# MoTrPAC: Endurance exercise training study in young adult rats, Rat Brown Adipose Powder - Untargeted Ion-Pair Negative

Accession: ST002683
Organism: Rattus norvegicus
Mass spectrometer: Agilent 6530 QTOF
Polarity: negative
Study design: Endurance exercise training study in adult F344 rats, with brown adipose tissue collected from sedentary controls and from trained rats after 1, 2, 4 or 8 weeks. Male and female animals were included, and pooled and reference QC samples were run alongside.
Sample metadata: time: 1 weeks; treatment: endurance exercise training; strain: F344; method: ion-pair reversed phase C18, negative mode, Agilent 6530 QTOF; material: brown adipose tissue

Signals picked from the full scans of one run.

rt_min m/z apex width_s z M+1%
0.37 59.015 2.4e4 9 - -
0.37 310.204 1.4e4 6 1 22
1.00 487.025 4.2e4 4 - -
1.00 527.014 3.3e4 4 - -
1.00 569.023 1.9e4 5 - -
1.03 485.023 8.0e4 10 - -
1.03 747.016 2.4e4 6 - -
1.03 644.017 1.1e4 7 - -
1.05 583.004 7.6e4 8 - -
1.05 59.016 5.4e4 10 - -
1.05 665.011 5.1e4 6 1 16
1.05 658.990 4.2e4 8 - -
1.05 576.983 3.1e4 5 1 30
1.05 567.030 3.0e4 8 - -
1.05 838.977 3.0e4 5 - -
1.05 936.958 2.1e4 5 1 36
1.05 758.970 1.8e4 8 - -
1.05 649.036 1.6e4 6 - -
1.05 502.997 1.6e4 7 - -
1.05 764.992 1.3e4 6 - -
1.07 494.977 4.1e4 5 1 29
1.07 854.952 2.2e4 5 1 33
1.07 772.945 2.0e4 5 1 33
1.07 952.932 1.5e4 5 1 38
1.07 659.110 1.2e4 5 - -
1.07 1034.939 1.2e4 5 1 42
1.07 870.927 1.1e4 5 - -
1.07 592.959 1.1e4 5 - -
1.10 141.023 2.7e5 5 - -
1.10 696.960 1.3e5 5 - -
1.10 434.966 1.2e5 5 1 11
1.10 321.010 1.0e5 5 1 10
1.10 532.947 9.2e4 5 - -
1.10 778.966 9.1e4 5 1 21
1.10 876.947 6.6e4 5 1 24
1.10 223.029 4.5e4 5 - -
1.10 860.973 4.3e4 5 1 24
1.10 990.903 4.2e4 4 - -
1.10 958.954 3.8e4 5 1 27
1.10 1072.909 3.3e4 4 1 34
1.10 518.972 3.2e4 7 - -
1.10 1056.935 3.1e4 5 1 32
1.10 1088.884 2.6e4 4 - -
1.10 992.903 2.5e4 4 - -
1.10 682.984 2.2e4 8 - -
1.10 599.983 2.2e4 5 - -
1.10 795.944 2.1e4 5 - -
1.10 1040.960 2.1e4 5 - -
1.10 1170.891 2.0e4 4 1 41
1.10 1090.884 1.8e4 4 - -
1.10 681.989 1.7e4 6 - -
1.10 828.889 1.6e4 4 - -
1.10 1008.878 1.6e4 4 - -
1.10 1138.941 1.6e4 5 1 42
1.10 585.005 1.6e4 10 - -
1.10 419.995 1.5e4 5 - -
1.10 975.932 1.4e4 5 - -
1.10 502.002 1.4e4 7 - -
1.10 1156.918 1.2e4 5 - -
1.10 926.869 1.1e4 4 - -
1.10 909.899 1.1e4 4 - -
1.10 1024.984 1.1e4 5 - -
1.15 500.977 8.4e4 3 - -
1.15 403.000 7.7e4 3 - -
1.15 582.981 7.1e4 3 - -
1.15 517.193 6.5e4 4 - -
1.15 305.023 6.2e4 4 - -
1.15 485.004 4.6e4 3 - -
1.15 223.020 3.9e4 4 - -
1.15 387.027 3.5e4 3 - -
1.15 403.122 3.2e4 3 - -
1.15 307.102 2.8e4 4 - -
1.15 779.177 2.3e4 3 - -
1.15 469.030 1.4e4 3 - -
1.15 502.976 1.3e4 3 - -
1.17 239.115 2.0e5 4 1 11
1.17 225.100 1.0e5 4 1 13
1.17 501.219 8.8e4 4 - -
1.17 567.007 3.7e4 3 - -
1.17 154.062 1.4e4 5 - -
1.20 220.119 9.6e4 3 - -
1.20 146.082 3.3e4 3 - -
1.20 980.016 1.3e4 8 1 30
1.22 306.167 2.5e4 3 - -
1.22 104.035 2.4e4 3 - -
1.22 316.117 2.1e4 4 - -
1.22 179.056 1.7e4 4 - -
1.22 131.046 1.6e4 3 - -
1.23 410.127 1.4e5 3 1 14
1.23 145.062 8.5e4 4 - -
1.23 285.112 3.9e4 4 - -
1.23 792.244 1.9e4 3 - -
1.23 402.165 1.9e4 4 - -
1.23 696.247 1.7e4 4 - -
1.25 381.110 7.6e4 4 - -
1.25 535.142 1.5e4 4 - -
1.27 499.051 1.9e5 4 1 14
1.27 874.096 1.6e5 4 1 26
1.27 749.081 1.4e5 4 1 23
1.27 624.066 1.2e5 4 1 16
